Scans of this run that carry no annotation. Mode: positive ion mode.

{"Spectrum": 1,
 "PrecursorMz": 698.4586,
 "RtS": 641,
 "msms": {"87.046": 51, "117.088": 66, "145.089": 70, "157.127": 75, "172.113": 67, "193.081": 74, "200.953": 53, "203.126": 59, "208.883": 62, "216.113": 82, "216.154": 55, "216.915": 51, "233.179": 56, "258.168": 75, "275.992": 61, "287.073": 72, "293.195": 60, "296.865": 53, "355.085": 57, "367.910": 62, "368.783": 52, "380.240": 76, "412.279": 55, "417.247": 77, "475.288": 55, "494.964": 67, "551.928": 53, "560.522": 59, "599.488": 68, "653.440": 100, "655.023": 55, "660.346": 52, "661.015": 52, "683.430": 59, "696.531": 54, "698.452": 87}}

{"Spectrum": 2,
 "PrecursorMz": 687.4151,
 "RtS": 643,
 "msms": {"105.068": 8, "118.081": 7, "145.079": 8, "158.969": 8, "175.036": 7, "208.964": 7, "216.917": 16, "242.154": 8, "243.113": 9, "280.159": 7, "308.150": 7, "312.205": 8, "346.289": 8, "380.197": 8, "385.237": 7, "389.153": 7, "400.235": 8, "417.239": 7, "423.262": 11, "431.242": 7, "435.135": 7, "448.330": 9, "450.964": 9, "512.440": 9, "521.371": 7, "523.365": 8, "562.378": 7, "575.512": 9, "578.851": 7, "619.348": 7, "624.544": 7, "678.890": 8, "684.435": 9, "685.290": 7, "685.439": 27, "687.416": 100}}

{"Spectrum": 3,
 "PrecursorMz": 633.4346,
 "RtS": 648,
 "msms": {"58.987": 13, "130.157": 12, "158.968": 12, "163.052": 10, "176.064": 10, "183.146": 10, "184.888": 10, "205.116": 11, "213.006": 11, "213.183": 11, "277.212": 12, "300.193": 10, "307.100": 9, "353.181": 11, "355.085": 11, "355.336": 10, "358.152": 11, "362.938": 10, "409.187": 14, "410.235": 9, "411.181": 10, "422.395": 12, "465.247": 13, "500.285": 10, "521.308": 20, "522.305": 28, "523.319": 10, "577.385": 9, "612.539": 10, "617.078": 14, "620.585": 11, "629.468": 10, "629.890": 12, "631.268": 10, "631.400": 24, "633.431": 100}}

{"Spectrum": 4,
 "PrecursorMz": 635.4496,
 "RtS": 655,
 "msms": {"96.003": 3, "107.967": 3, "135.972": 3, "175.030": 4, "175.947": 3, "203.125": 2, "216.923": 2, "218.202": 2, "220.227": 2, "226.941": 2, "241.069": 2, "281.862": 2, "310.314": 2, "315.985": 2, "327.128": 3, "329.275": 2, "331.982": 3, "409.182": 4, "410.187": 3, "449.247": 3, "467.200": 4, "521.308": 9, "522.312": 5, "523.323": 19, "523.429": 3, "524.329": 10, "524.392": 3, "525.326": 2, "526.029": 2, "586.653": 2, "621.412": 3, "632.485": 3, "633.253": 2, "633.435": 33, "633.535": 4, "635.448": 100}}

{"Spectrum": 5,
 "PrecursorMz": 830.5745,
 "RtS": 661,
 "msms": {"87.045": 9, "90.979": 9, "117.092": 8, "120.985": 7, "157.116": 8, "159.161": 8, "191.094": 9, "200.119": 10, "215.972": 10, "218.924": 8, "286.866": 9, "288.160": 7, "295.113": 12, "334.162": 8, "336.189": 8, "339.115": 8, "417.236": 8, "428.158": 8, "591.423": 8, "632.746": 8, "648.277": 8, "649.406": 8, "663.427": 8, "669.442": 8, "719.502": 8, "761.344": 7, "770.552": 11, "772.553": 8, "777.517": 8, "821.019": 7, "826.519": 8, "826.622": 8, "827.603": 8, "828.549": 8, "828.649": 9, "830.571": 100}}

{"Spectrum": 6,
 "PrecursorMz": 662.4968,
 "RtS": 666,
 "msms": {"205.006": 7, "208.143": 7, "255.162": 8, "259.173": 8, "262.145": 8, "265.189": 7, "286.191": 7, "336.185": 7, "341.989": 7, "372.984": 8, "380.210": 8, "389.260": 7, "420.310": 11, "430.719": 7, "438.247": 12, "439.252": 7, "440.256": 7, "448.302": 12, "467.812": 7, "478.312": 9, "490.953": 7, "493.154": 8, "510.565": 14, "511.559": 9, "511.600": 8, "544.176": 10, "549.405": 9, "550.376": 38, "550.440": 9, "551.366": 10, "552.387": 8, "552.452": 11, "659.485": 7, "660.391": 8, "660.590": 8, "662.500": 100}}

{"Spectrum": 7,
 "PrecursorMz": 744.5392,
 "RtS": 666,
 "msms": {"87.045": 6, "93.119": 7, "118.097": 8, "123.043": 6, "135.003": 8, "195.006": 6, "234.144": 7, "276.928": 8, "280.163": 7, "281.102": 8, "304.980": 7, "306.132": 6, "346.878": 7, "351.178": 6, "385.176": 6, "391.291": 12, "395.224": 6, "404.283": 6, "414.264": 8, "464.927": 7, "487.308": 6, "488.336": 6, "521.272": 7, "533.961": 6, "573.484": 6, "578.522": 7, "581.150": 7, "630.416": 6, "632.402": 13, "633.404": 6, "677.758": 6, "700.421": 7, "701.400": 7, "741.534": 6, "742.038": 8, "744.538": 100}}

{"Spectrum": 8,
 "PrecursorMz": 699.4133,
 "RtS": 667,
 "msms": {"90.976": 3, "96.920": 3, "103.040": 3, "110.030": 4, "158.966": 4, "176.060": 3, "200.116": 4, "208.929": 3, "226.011": 4, "226.971": 3, "243.181": 4, "250.137": 3, "258.155": 3, "302.010": 3, "309.187": 3, "312.302": 4, "313.156": 3, "313.308": 3, "341.186": 4, "359.205": 3, "394.756": 3, "465.392": 3, "466.310": 3, "467.302": 3, "498.103": 3, "503.321": 3, "517.414": 3, "555.148": 4, "577.513": 5, "634.427": 3, "635.394": 3, "640.978": 3, "671.449": 3, "695.532": 3, "697.573": 3, "699.413": 100}}

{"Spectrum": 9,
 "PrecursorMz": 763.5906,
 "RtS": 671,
 "msms": {"95.882": 14, "117.096": 18, "157.099": 13, "175.027": 12, "200.119": 15, "206.131": 14, "213.068": 13, "216.917": 15, "226.946": 12, "226.971": 18, "233.171": 14, "298.020": 17, "307.954": 14, "338.720": 15, "338.749": 17, "345.216": 18, "364.868": 13, "365.719": 14, "390.958": 12, "412.779": 12, "421.998": 13, "429.846": 17, "456.342": 14, "461.147": 14, "494.874": 16, "505.764": 15, "553.988": 16, "567.370": 13, "591.383": 12, "643.442": 12, "725.004": 17, "760.578": 13, "760.938": 12, "761.557": 20, "761.620": 13, "763.592": 100}}

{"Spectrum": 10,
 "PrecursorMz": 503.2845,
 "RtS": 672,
 "msms": {"96.089": 12, "103.878": 11, "123.036": 14, "131.002": 13, "143.080": 11, "162.046": 11, "172.035": 11, "176.066": 17, "184.886": 24, "185.885": 12, "204.068": 12, "242.296": 17, "253.286": 10, "263.250": 11, "278.990": 10, "297.167": 11, "308.947": 10, "353.223": 10, "390.178": 15, "390.327": 10, "399.250": 18, "411.296": 12, "441.304": 12, "457.282": 18, "460.356": 13, "463.000": 14, "465.364": 15, "476.659": 10, "500.309": 10, "500.407": 10, "501.208": 10, "501.322": 9, "501.382": 14, "501.466": 10, "501.533": 13, "503.280": 100}}

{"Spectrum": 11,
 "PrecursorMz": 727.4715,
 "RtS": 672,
 "msms": {"186.124": 44, "200.116": 49, "203.126": 50, "206.137": 51, "216.927": 44, "248.870": 48, "250.141": 43, "289.257": 43, "291.200": 43, "294.132": 57, "294.170": 46, "302.213": 49, "310.998": 43, "321.163": 50, "354.895": 48, "362.924": 50, "406.255": 49, "447.901": 58, "455.332": 43, "475.284": 47, "487.335": 47, "525.360": 52, "558.938": 55, "601.033": 79, "639.402": 48, "661.528": 43, "667.541": 50, "680.446": 50, "685.431": 84, "686.453": 52, "701.394": 53, "706.173": 57, "723.483": 58, "724.355": 46, "725.513": 100, "727.466": 95}}

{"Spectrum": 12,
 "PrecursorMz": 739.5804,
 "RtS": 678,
 "msms": {"102.092": 13, "117.089": 24, "161.015": 15, "178.128": 13, "179.964": 15, "186.123": 14, "208.891": 14, "216.133": 13, "228.083": 14, "244.168": 18, "245.100": 13, "269.099": 15, "270.971": 14, "290.139": 40, "306.131": 18, "308.147": 100, "308.212": 13, "309.150": 17, "321.097": 17, "321.303": 15, "342.241": 15, "352.894": 19, "391.276": 17, "438.283": 17, "498.272": 23, "538.202": 14, "541.500": 13, "555.425": 15, "570.366": 23, "608.975": 19, "627.438": 13, "632.411": 21, "682.503": 18, "685.503": 14, "736.447": 32, "736.507": 15}}

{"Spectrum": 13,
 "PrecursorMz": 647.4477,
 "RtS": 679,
 "msms": {"121.064": 6, "133.090": 6, "137.057": 9, "167.066": 7, "176.063": 6, "177.062": 6, "195.063": 10, "209.117": 6, "211.061": 10, "213.073": 39, "226.953": 8, "229.067": 6, "251.142": 7, "305.167": 6, "310.206": 5, "333.179": 5, "354.214": 7, "363.184": 8, "375.028": 6, "391.280": 7, "422.657": 6, "432.320": 7, "474.288": 11, "475.306": 11, "480.237": 5, "481.270": 7, "514.981": 6, "535.324": 24, "537.339": 11, "540.577": 5, "574.373": 6, "587.431": 20, "588.431": 6, "589.442": 21, "645.484": 11, "647.447": 100}}

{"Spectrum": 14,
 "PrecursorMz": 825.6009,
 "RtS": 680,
 "msms": {"174.963": 12, "197.125": 11, "222.971": 15, "226.979": 16, "250.139": 12, "262.155": 11, "265.066": 14, "268.997": 11, "316.237": 14, "325.098": 12, "326.946": 12, "334.179": 13, "350.178": 11, "395.193": 11, "414.265": 10, "415.217": 11, "451.768": 10, "464.298": 11, "478.337": 10, "479.320": 13, "486.367": 12, "506.308": 11, "534.376": 11, "562.960": 10, "615.483": 11, "629.145": 11, "661.457": 11, "693.003": 12, "714.455": 11, "722.592": 11, "753.635": 13, "821.591": 12, "821.654": 10, "821.897": 10, "823.538": 15, "825.601": 100}}

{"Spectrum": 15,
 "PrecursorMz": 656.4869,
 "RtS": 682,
 "msms": {"176.071": 11, "180.076": 10, "181.116": 10, "195.098": 9, "206.077": 11, "216.924": 12, "226.951": 10, "227.095": 11, "233.168": 11, "235.100": 10, "256.844": 11, "268.820": 10, "271.234": 11, "303.925": 10, "320.101": 16, "357.143": 14, "385.182": 10, "395.805": 13, "418.039": 10, "419.890": 9, "423.180": 11, "432.229": 29, "433.244": 12, "475.227": 10, "477.322": 21, "494.292": 10, "539.311": 10, "544.355": 14, "544.439": 15, "545.360": 17, "559.463": 10, "602.163": 10, "602.441": 12, "654.346": 9, "654.489": 11, "656.486": 100}}

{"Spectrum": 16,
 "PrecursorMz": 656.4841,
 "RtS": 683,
 "msms": {"112.981": 3, "158.963": 6, "204.922": 4, "207.133": 4, "218.131": 4, "225.070": 8, "227.962": 4, "264.121": 13, "299.187": 4, "309.326": 4, "322.398": 4, "350.230": 4, "352.801": 6, "370.031": 4, "370.228": 4, "371.232": 4, "403.469": 4, "411.091": 4, "415.225": 4, "420.137": 4, "432.233": 13, "433.232": 6, "434.248": 15, "435.245": 7, "438.024": 4, "477.314": 4, "496.055": 4, "532.695": 4, "544.355": 29, "545.356": 14, "546.369": 19, "547.376": 7, "549.327": 4, "569.246": 4, "591.616": 4, "656.482": 100}}

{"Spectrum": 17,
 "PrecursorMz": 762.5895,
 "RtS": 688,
 "msms": {"87.043": 5, "90.980": 5, "135.003": 4, "158.961": 4, "161.020": 4, "173.150": 5, "175.028": 4, "184.092": 6, "195.007": 8, "200.117": 5, "235.896": 4, "256.157": 4, "258.162": 4, "263.005": 4, "264.123": 5, "270.982": 4, "306.137": 5, "307.133": 5, "311.928": 4, "319.199": 4, "362.193": 7, "380.201": 4, "390.180": 5, "452.274": 4, "453.340": 5, "495.345": 4, "520.317": 6, "538.341": 7, "550.346": 5, "587.483": 4, "612.924": 6, "650.465": 24, "651.469": 7, "664.942": 6, "702.505": 5, "762.590": 100}}

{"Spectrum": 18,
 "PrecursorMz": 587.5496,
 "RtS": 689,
 "msms": {"80.960": 8, "134.018": 8, "163.998": 7, "171.079": 6, "172.027": 8, "173.011": 6, "176.062": 12, "181.949": 7, "200.950": 6, "216.937": 8, "223.140": 9, "226.950": 7, "236.165": 7, "252.876": 6, "254.978": 9, "256.966": 6, "260.936": 7, "262.959": 8, "282.975": 6, "314.020": 7, "325.986": 6, "362.208": 10, "390.421": 7, "399.440": 6, "445.439": 6, "464.117": 6, "471.702": 6, "473.413": 7, "478.331": 6, "519.249": 6, "520.264": 9, "524.253": 8, "536.371": 6, "585.516": 6, "585.552": 6, "587.549": 100}}

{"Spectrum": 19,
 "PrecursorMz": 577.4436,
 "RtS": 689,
 "msms": {"115.113": 12, "127.080": 13, "128.072": 12, "129.139": 16, "134.998": 11, "151.113": 11, "151.149": 13, "165.125": 12, "189.169": 13, "193.164": 12, "195.148": 13, "202.953": 12, "205.158": 14, "207.176": 13, "216.143": 13, "216.921": 32, "225.178": 14, "236.179": 17, "242.089": 14, "243.942": 13, "253.176": 11, "257.897": 14, "289.138": 12, "305.185": 13, "334.174": 12, "337.120": 11, "352.170": 16, "409.213": 14, "429.341": 12, "441.032": 11, "465.339": 13, "530.475": 12, "573.626": 14, "574.493": 14, "575.421": 32, "577.445": 100}}

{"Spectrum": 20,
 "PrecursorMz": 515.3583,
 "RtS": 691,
 "msms": {"80.948": 14, "116.049": 13, "137.085": 16, "175.034": 10, "176.064": 14, "177.067": 10, "177.071": 16, "188.983": 10, "189.163": 16, "191.019": 14, "204.068": 14, "212.193": 11, "218.917": 10, "227.059": 15, "233.072": 10, "235.119": 16, "254.246": 15, "256.268": 12, "283.260": 25, "303.116": 11, "308.288": 10, "310.918": 10, "312.048": 11, "312.933": 12, "315.188": 14, "319.807": 13, "326.878": 14, "362.429": 11, "388.997": 10, "444.266": 14, "445.012": 10, "469.321": 14, "471.345": 13, "475.268": 11, "513.698": 11, "515.359": 100}}

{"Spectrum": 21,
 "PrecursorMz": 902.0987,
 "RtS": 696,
 "msms": {"87.042": 23, "87.066": 33, "88.045": 23, "145.085": 35, "175.135": 24, "200.117": 52, "203.102": 23, "203.131": 69, "221.136": 21, "226.949": 20, "229.140": 20, "233.170": 23, "259.162": 29, "291.223": 23, "320.221": 23, "331.735": 27, "337.002": 28, "355.234": 20, "371.233": 24, "446.982": 20, "447.306": 21, "491.968": 23, "499.351": 23, "565.293": 27, "586.864": 23, "603.469": 21, "617.946": 21, "630.922": 27, "669.555": 24, "734.450": 30, "738.539": 21, "767.824": 22, "858.892": 21, "899.624": 51, "900.128": 25, "902.098": 100}}

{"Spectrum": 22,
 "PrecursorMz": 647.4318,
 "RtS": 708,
 "msms": {"125.138": 5, "162.077": 5, "210.164": 9, "319.184": 8, "319.788": 6, "364.353": 7, "370.124": 7, "385.413": 7, "386.327": 6, "397.468": 7, "475.279": 6, "485.295": 9, "530.370": 7, "531.396": 8, "555.408": 6, "568.978": 8, "580.449": 5, "586.447": 6, "586.529": 7, "594.393": 6, "607.845": 8, "607.987": 7, "608.066": 7, "608.338": 5, "608.417": 100, "608.489": 12, "608.914": 5, "609.420": 37, "610.433": 17, "619.145": 7, "620.610": 6, "645.357": 6, "645.422": 5, "645.458": 5, "645.495": 12, "647.432": 26}}

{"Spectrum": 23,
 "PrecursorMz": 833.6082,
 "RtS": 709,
 "msms": {"117.087": 13, "147.070": 12, "149.044": 14, "157.116": 12, "163.840": 12, "217.099": 15, "221.084": 13, "223.086": 12, "225.035": 15, "227.034": 12, "239.095": 15, "239.121": 14, "242.100": 15, "257.099": 12, "267.085": 22, "285.101": 16, "299.055": 27, "300.062": 13, "355.069": 42, "357.088": 14, "358.075": 12, "359.023": 13, "359.059": 13, "363.972": 12, "373.086": 21, "390.152": 12, "430.078": 12, "432.100": 16, "453.292": 13, "582.389": 15, "647.402": 12, "764.947": 12, "829.483": 13, "830.605": 14, "831.593": 53, "833.609": 100}}

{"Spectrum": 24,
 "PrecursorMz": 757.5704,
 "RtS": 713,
 "msms": {"87.044": 8, "102.064": 14, "162.049": 8, "173.090": 8, "195.101": 8, "203.129": 9, "206.143": 9, "212.960": 8, "216.917": 10, "223.066": 11, "233.171": 12, "258.888": 11, "298.035": 10, "327.219": 12, "341.030": 8, "352.898": 9, "356.244": 15, "371.093": 9, "371.244": 10, "371.986": 10, "380.252": 9, "389.255": 8, "389.305": 9, "421.253": 9, "445.301": 11, "462.931": 9, "515.327": 8, "520.341": 8, "586.236": 10, "644.954": 10, "645.445": 12, "650.464": 9, "657.749": 11, "669.414": 12, "691.014": 9, "757.570": 100}}

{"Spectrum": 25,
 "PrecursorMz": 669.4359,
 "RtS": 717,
 "msms": {"87.048": 22, "90.986": 15, "107.969": 13, "135.005": 13, "168.827": 14, "175.012": 11, "187.152": 13, "222.976": 15, "226.949": 47, "227.946": 11, "270.955": 13, "294.008": 11, "294.939": 22, "298.030": 12, "301.210": 12, "327.998": 13, "329.018": 13, "332.069": 13, "360.922": 15, "362.925": 15, "384.168": 14, "409.285": 12, "467.030": 13, "469.148": 13, "512.566": 13, "517.446": 13, "531.379": 14, "545.157": 13, "586.430": 22, "599.029": 18, "599.467": 14, "600.962": 11, "627.383": 13, "638.194": 12, "667.576": 21, "669.440": 100}}

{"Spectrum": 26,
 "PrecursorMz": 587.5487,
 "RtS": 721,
 "msms": {"139.075": 26, "151.959": 14, "158.961": 13, "176.072": 18, "177.068": 11, "190.897": 11, "199.126": 9, "216.922": 22, "244.998": 11, "247.196": 11, "260.040": 13, "262.079": 11, "283.998": 11, "298.032": 13, "307.309": 10, "315.014": 10, "315.119": 17, "323.020": 10, "324.917": 13, "336.995": 12, "354.886": 14, "372.019": 10, "396.991": 10, "397.479": 10, "410.959": 12, "427.238": 11, "459.317": 26, "460.333": 30, "461.088": 10, "475.322": 11, "535.044": 10, "585.436": 10, "585.478": 11, "585.518": 12, "585.719": 16, "587.547": 100}}

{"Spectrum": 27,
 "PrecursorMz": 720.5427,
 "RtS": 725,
 "msms": {"87.043": 16, "90.977": 16, "115.073": 16, "158.964": 13, "175.139": 17, "176.063": 14, "200.120": 16, "216.915": 16, "241.042": 13, "262.181": 15, "269.816": 18, "274.173": 15, "310.823": 15, "313.102": 15, "324.148": 27, "330.218": 13, "356.722": 18, "377.231": 16, "384.175": 15, "391.947": 14, "417.232": 15, "436.271": 14, "450.957": 14, "494.891": 15, "496.338": 13, "497.285": 14, "533.406": 14, "534.339": 16, "539.341": 15, "548.404": 18, "608.422": 47, "609.415": 20, "646.511": 14, "655.010": 13, "684.431": 18, "720.543": 100}}

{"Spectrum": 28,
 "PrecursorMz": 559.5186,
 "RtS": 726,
 "msms": {"123.039": 11, "135.001": 12, "151.854": 15, "158.964": 21, "164.924": 17, "176.069": 16, "185.119": 10, "198.002": 10, "202.993": 12, "203.135": 13, "206.898": 12, "216.921": 15, "217.939": 11, "218.921": 21, "226.951": 37, "237.144": 11, "257.735": 10, "260.112": 13, "301.208": 12, "308.005": 12, "341.137": 16, "352.902": 19, "353.803": 13, "355.956": 13, "364.973": 11, "371.239": 12, "391.153": 14, "425.130": 14, "515.318": 35, "515.615": 13, "544.483": 11, "555.190": 14, "555.780": 11, "556.535": 14, "556.638": 10, "559.518": 100}}

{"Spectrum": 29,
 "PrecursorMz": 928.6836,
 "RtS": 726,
 "msms": {"47.958": 14, "77.040": 13, "87.044": 14, "115.075": 12, "134.016": 11, "176.132": 15, "200.124": 34, "203.132": 12, "206.138": 17, "215.139": 28, "229.142": 17, "230.167": 14, "262.184": 12, "287.686": 15, "289.994": 13, "290.963": 14, "298.032": 12, "310.182": 15, "310.932": 13, "319.210": 12, "327.173": 12, "349.252": 12, "353.010": 12, "354.884": 12, "377.285": 17, "417.955": 11, "450.713": 11, "488.901": 18, "498.897": 12, "590.850": 13, "725.614": 11, "810.600": 11, "870.619": 11, "925.692": 15, "926.654": 15, "928.688": 100}}

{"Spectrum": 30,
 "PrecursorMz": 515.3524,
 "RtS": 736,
 "msms": {"82.946": 10, "90.975": 10, "130.970": 10, "157.076": 12, "158.960": 12, "162.049": 13, "175.028": 12, "175.949": 10, "176.064": 42, "182.941": 12, "184.885": 10, "218.912": 11, "226.954": 14, "228.227": 12, "229.042": 11, "243.937": 12, "244.052": 13, "244.836": 12, "246.035": 18, "254.868": 14, "259.149": 10, "269.246": 11, "284.255": 12, "295.020": 10, "330.244": 11, "333.123": 12, "338.339": 16, "364.787": 12, "401.092": 14, "408.793": 14, "411.329": 11, "469.317": 11, "506.080": 14, "512.505": 13, "513.527": 14, "515.353": 100}}

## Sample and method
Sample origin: Pseudomonas aeruginosa
Mass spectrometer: maXis
Preparation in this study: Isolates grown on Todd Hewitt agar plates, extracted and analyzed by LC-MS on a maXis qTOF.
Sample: material: clinical isolate from cystic fibrosis patient; medium: Todd Hewitt agar
Study: CF Strains Todd Hewitt Agar
Keywords: Cystic fibrosis, bacterial isolates
Accession: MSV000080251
